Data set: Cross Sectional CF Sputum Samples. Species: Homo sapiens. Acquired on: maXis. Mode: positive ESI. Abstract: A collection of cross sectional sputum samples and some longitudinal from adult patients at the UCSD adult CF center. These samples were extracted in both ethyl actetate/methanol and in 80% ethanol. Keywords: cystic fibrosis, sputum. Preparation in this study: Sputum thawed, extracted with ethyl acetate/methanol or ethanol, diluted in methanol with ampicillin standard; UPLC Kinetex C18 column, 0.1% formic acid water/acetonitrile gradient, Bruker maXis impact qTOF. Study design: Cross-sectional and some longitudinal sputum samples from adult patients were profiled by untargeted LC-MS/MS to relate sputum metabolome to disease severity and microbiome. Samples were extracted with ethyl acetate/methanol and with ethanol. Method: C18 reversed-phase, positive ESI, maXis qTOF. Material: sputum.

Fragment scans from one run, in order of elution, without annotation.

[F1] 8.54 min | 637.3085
147.1155[378], 337.0208[460], 393.0841[258],
469.1183[435], 525.1865[794], 526.1841[513],
581.2437[999], 582.2460[688], 583.2466[320],
637.3005[633]

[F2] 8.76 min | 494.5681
80.0596[107], 108.0469[107], 124.9985[102],
184.0750[165], 251.0446[125], 283.2596[142],
307.1078[221], 308.1145[172], 363.1664[158],
494.5666[999]

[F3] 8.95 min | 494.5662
85.1007[93], 148.0739[88], 177.0907[100],
184.0703[133], 184.1085[145], 263.0328[105],
282.3288[97], 296.8712[100], 479.1064[93],
494.5680[999]

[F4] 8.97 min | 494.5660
97.1005[93], 184.0719[66], 220.2476[60],
242.2786[67], 243.2867[61], 251.0436[58],
312.2530[86], 322.3341[72], 363.1631[87],
494.5688[999]

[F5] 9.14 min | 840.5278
124.9964[123], 146.9794[156], 184.0732[999],
599.5080[178], 723.4997[155], 724.4830[125],
782.5696[681], 783.5792[220], 786.6021[128],
838.6339[148]

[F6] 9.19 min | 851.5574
135.0793[95], 184.0730[999], 185.0753[134],
504.3411[106], 723.4897[309], 724.5061[102],
782.5647[599], 783.5667[234], 792.5883[269],
848.6545[97]

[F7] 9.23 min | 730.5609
184.0728[999], 185.0761[64], 313.2700[43],
337.2739[135], 338.2787[61], 339.2903[257],
392.2959[49], 543.4958[61], 587.5461[43],
589.5507[52]

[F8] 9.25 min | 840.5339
146.9789[159], 184.0727[999], 185.0740[177],
464.3582[196], 600.5146[143], 723.4978[251],
782.5745[538], 783.5650[528], 808.5887[185],
840.5446[206]

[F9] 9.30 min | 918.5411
86.0937[206], 108.8976[162], 146.9798[159],
184.0697[184], 601.1963[154], 723.4933[240],
769.5935[173], 782.5671[999], 783.5665[681],
842.6228[179]

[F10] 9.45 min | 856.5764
184.0712[306], 279.2311[108], 577.5320[66],
782.5492[66], 786.5947[74], 792.5691[64],
799.5489[67], 808.5608[87], 809.5698[63],
856.5792[999]

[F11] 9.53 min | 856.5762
137.0602[145], 146.9850[161], 184.0730[585],
298.2671[125], 601.5195[123], 675.5403[271],
735.5714[133], 792.5768[169], 854.6932[153],
856.5760[999]

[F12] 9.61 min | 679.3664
279.1163[386], 453.1219[172], 509.1889[537],
510.1915[238], 565.2504[229], 566.2526[241],
621.3104[420], 622.3196[220], 643.2951[999],
661.3079[179]

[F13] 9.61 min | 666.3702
193.0424[80], 223.0529[79], 279.1116[109],
335.1790[94], 453.1270[91], 509.1828[188],
510.1931[89], 565.2518[206], 621.3100[999],
622.3143[253]

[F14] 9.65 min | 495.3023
88.0767[176], 88.8901[169], 169.0466[169],
184.0697[260], 213.1508[173], 255.2301[242],
270.2787[769], 271.2823[219], 288.2853[178],
495.3004[999]

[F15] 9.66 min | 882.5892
184.0728[247], 284.0045[140], 305.9814[553],
306.9775[156], 767.5587[224], 782.5911[170],
783.5700[145], 810.6005[240], 857.4850[140],
882.5928[999]

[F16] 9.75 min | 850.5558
184.0708[999], 185.0741[275], 259.0950[159],
723.4985[224], 733.5193[175], 782.5612[901],
783.5731[397], 784.5613[183], 792.5971[165],
808.0139[165]

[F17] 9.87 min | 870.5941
146.9828[119], 184.0737[203], 305.9810[115],
306.9856[109], 725.5764[120], 804.6281[108],
808.5884[154], 809.5825[117], 868.5305[104],
870.5946[999]

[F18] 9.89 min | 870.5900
86.0957[88], 120.0871[93], 164.9903[86],
184.0754[135], 231.1235[81], 375.2000[94],
625.5304[164], 725.5398[108], 808.5784[166],
870.5959[999]

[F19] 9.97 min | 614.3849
126.0496[405], 138.0558[999], 144.0638[330],
168.0644[605], 186.0718[380], 204.0869[433],
264.2657[658], 282.2813[258], 366.1353[505],
520.5081[319]

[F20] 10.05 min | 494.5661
88.0785[183], 110.0270[154], 184.0704[139],
242.8430[132], 270.3072[146], 296.0903[207],
310.3163[158], 383.2591[175], 479.5365[144],
494.5669[999]

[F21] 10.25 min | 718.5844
184.0740[340], 264.2671[232], 300.2873[363],
318.3011[179], 520.5084[162], 538.5168[999],
539.5277[213], 556.5307[381], 557.5351[161],
558.5406[155]

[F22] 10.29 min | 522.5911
102.0934[999], 106.0886[446], 213.1017[523],
270.2791[976], 271.2723[430], 283.2656[615],
372.2134[515], 381.3624[484], 395.4425[553],
520.5832[546]

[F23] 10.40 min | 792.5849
123.1158[75], 142.1679[79], 146.9801[125],
162.0457[82], 184.0715[999], 185.0773[187],
589.5512[91], 611.5299[73], 733.5171[99],
735.5152[133]

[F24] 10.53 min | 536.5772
127.1141[90], 254.2026[89], 267.8255[110],
282.2784[335], 283.2764[89], 287.0273[96],
297.2852[87], 351.1643[90], 353.0331[96],
536.5763[999]

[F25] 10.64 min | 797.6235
155.1295[106], 184.0724[999], 185.0766[168],
297.1752[106], 546.3459[106], 637.3590[111],
738.5553[125], 739.5541[111], 794.6036[182],
795.5317[123]

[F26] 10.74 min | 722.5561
177.0060[19], 184.0756[33], 365.2661[19],
383.3374[17], 400.8215[18], 511.2443[18],
542.5026[25], 623.3784[26], 666.5502[19],
722.5569[999]

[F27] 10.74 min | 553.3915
194.0854[180], 203.1311[182], 271.2856[285],
309.2811[172], 313.1811[999], 314.1781[236],
333.3116[172], 550.6351[364], 551.6351[204],
553.3903[625]

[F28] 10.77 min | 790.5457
184.0728[574], 185.0755[78], 292.1428[53],
722.4850[55], 722.5549[999], 723.5574[508],
724.5659[175], 734.5062[61], 745.5311[51],
786.6035[56]

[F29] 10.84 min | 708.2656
667.2425[999], 667.2975[149], 668.2405[409],
668.7542[158], 669.2385[603], 670.2353[228],
685.2536[140], 687.2618[191], 688.2472[130],
708.2639[130]

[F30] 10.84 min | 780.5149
121.1000[94], 146.9795[254], 184.0703[133],
599.5062[237], 722.5554[999], 722.6517[103],
723.5016[372], 723.5544[476], 724.5053[98],
724.5658[97]

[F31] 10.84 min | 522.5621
80.9478[169], 95.0605[125], 102.0886[175],
139.1111[125], 164.0570[129], 270.2782[561],
271.2956[130], 283.2639[999], 298.3133[150],
522.5667[772]

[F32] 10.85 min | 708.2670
184.0704[111], 651.2077[132], 667.2412[999],
668.2420[333], 669.2384[421], 670.2406[104],
671.2512[98], 685.2512[158], 687.2466[91],
708.2702[160]

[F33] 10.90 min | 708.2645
558.8511[146], 607.3870[182], 663.4537[217],
664.4494[326], 667.2382[999], 668.2431[266],
669.2389[688], 670.2371[342], 686.2493[195],
708.2593[506]

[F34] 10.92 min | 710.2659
383.0796[105], 496.2729[120], 551.3285[218],
663.4480[156], 667.2391[999], 668.2413[493],
669.2382[620], 670.2325[338], 685.2457[192],
708.2639[217]

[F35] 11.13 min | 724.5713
120.0892[122], 127.1569[108], 193.2029[96],
204.1750[110], 231.2291[98], 281.2708[96],
390.2810[114], 458.3709[96], 722.5579[453],
724.5696[999]

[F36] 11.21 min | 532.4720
82.0622[87], 133.9777[79], 158.9627[81],
221.1039[87], 230.9693[79], 241.9273[114],
337.0641[82], 463.3258[79], 530.5352[126],
532.4701[999]

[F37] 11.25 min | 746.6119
138.1038[210], 184.0713[938], 216.9202[210],
264.2662[272], 282.2798[257], 300.2877[204],
318.2928[313], 566.5562[999], 567.5519[498],
584.5616[599]

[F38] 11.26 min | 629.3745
218.9212[36], 226.9558[57], 312.0270[36],
355.0901[38], 543.0099[37], 553.3345[68],
558.4807[122], 559.4852[44], 583.5023[39],
629.3746[999]

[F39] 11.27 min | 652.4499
89.0624[116], 337.1103[115], 439.2023[332],
440.2042[120], 495.2655[617], 496.2669[334],
551.3284[999], 552.3286[211], 607.3903[347],
608.3990[163]

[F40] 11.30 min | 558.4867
158.9659[112], 176.0666[107], 206.8962[109],
233.9023[105], 264.2681[191], 291.0386[105],
313.8945[109], 534.3176[119], 556.5709[110],
558.4827[999]

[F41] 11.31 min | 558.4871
55.0828[102], 90.9769[96], 110.0603[104],
138.8249[128], 151.0224[104], 218.9068[98],
226.9541[98], 288.2681[112], 312.3015[96],
558.4869[999]

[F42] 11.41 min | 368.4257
95.0895[110], 175.0700[96], 184.8848[197],
194.2350[106], 213.1164[110], 269.1844[108],
324.3265[159], 349.0708[86], 366.1405[91],
368.4234[999]

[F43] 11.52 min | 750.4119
117.0912[160], 184.0709[170], 283.2886[185],
566.5609[137], 664.4742[138], 709.3865[999],
710.3800[571], 711.3802[478], 712.3885[243],
713.3901[145]

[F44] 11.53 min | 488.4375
90.9781[190], 108.0904[206], 123.0747[160],
160.0261[179], 164.0844[320], 165.0889[999],
176.0654[235], 294.9293[182], 379.1460[171],
486.3334[179]

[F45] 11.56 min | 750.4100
119.9455[114], 184.0734[180], 185.0781[114],
218.9190[126], 709.3814[999], 710.3902[343],
710.4942[122], 711.3859[521], 711.8859[112],
712.3853[279]

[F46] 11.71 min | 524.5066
82.0624[95], 238.2571[302], 242.2525[111],
250.2516[999], 250.2873[125], 251.2579[145],
252.2580[95], 264.2655[200], 265.2657[107],
268.2645[104]

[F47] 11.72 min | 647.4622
147.1201[124], 338.2737[171], 347.1716[124],
385.2438[204], 441.2983[132], 478.2850[122],
557.2616[149], 576.5036[251], 644.5439[147],
647.4642[999]

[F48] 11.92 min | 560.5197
132.9863[362], 150.1348[403], 162.8344[403],
246.0695[345], 298.2804[385], 466.3256[304],
485.2390[444], 510.6913[304], 558.7300[304],
560.5201[999]

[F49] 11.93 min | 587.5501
162.8977[75], 202.9891[89], 215.1523[101],
216.9172[78], 241.0310[76], 282.2815[105],
307.1133[85], 307.2108[78], 532.4315[76],
587.5488[999]

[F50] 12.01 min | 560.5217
120.0018[198], 138.8225[217], 158.9704[503],
239.0536[198], 264.2749[235], 280.2643[290],
282.2780[206], 502.2842[206], 558.4568[213],
560.5240[999]

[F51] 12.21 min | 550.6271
88.0756[210], 244.2608[167], 270.2802[941],
283.2638[401], 283.3279[172], 298.3112[337],
311.2944[999], 311.3537[179], 508.5487[523],
550.6235[834]

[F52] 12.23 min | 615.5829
133.0907[126], 158.9674[164], 216.9228[238],
226.9526[167], 235.1569[141], 270.9775[114],
299.0599[122], 301.0572[167], 355.1917[131],
615.5807[999]

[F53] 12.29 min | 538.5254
252.2686[133], 252.3106[75], 253.2685[91],
264.2692[999], 265.2705[188], 282.2784[396],
283.2856[100], 299.3045[78], 520.4995[70],
536.6089[103]

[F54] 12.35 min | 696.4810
133.0909[75], 179.0989[77], 311.2931[75],
560.5041[999], 560.5965[88], 561.5042[572],
562.5101[85], 562.9390[76], 563.5052[112],
693.3273[77]

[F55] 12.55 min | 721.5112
495.2706[352], 551.3344[647], 552.3313[424],
607.3980[635], 608.3944[255], 609.3950[185],
663.4597[410], 663.5184[183], 664.4603[348],
685.4383[999]

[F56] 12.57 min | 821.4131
161.0664[96], 162.1025[157], 164.1097[102],
184.0678[273], 216.9264[119], 218.9193[112],
456.0170[98], 685.4399[999], 686.4434[309],
687.4518[249]

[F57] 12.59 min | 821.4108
70.0526[88], 156.1393[114], 158.9564[80],
162.1035[81], 163.1002[141], 184.0721[131],
216.9162[108], 685.4424[999], 686.4424[370],
687.4415[113]

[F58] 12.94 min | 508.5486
104.0066[110], 107.9644[96], 158.9691[120],
208.9323[106], 227.0796[88], 256.2631[134],
380.4360[114], 399.3548[107], 505.3469[110],
508.5491[999]

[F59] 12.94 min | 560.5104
178.9077[333], 187.0116[319], 263.9624[281],
265.0293[277], 284.2999[361], 353.2174[300],
414.3427[291], 490.2581[277], 501.4620[277],
560.5137[999]

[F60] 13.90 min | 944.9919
180.0685[560], 334.9648[457], 387.8225[476],
622.8945[495], 658.7257[448], 681.6517[532],
716.7414[448], 741.7404[542], 856.8392[430],
944.9981[999]
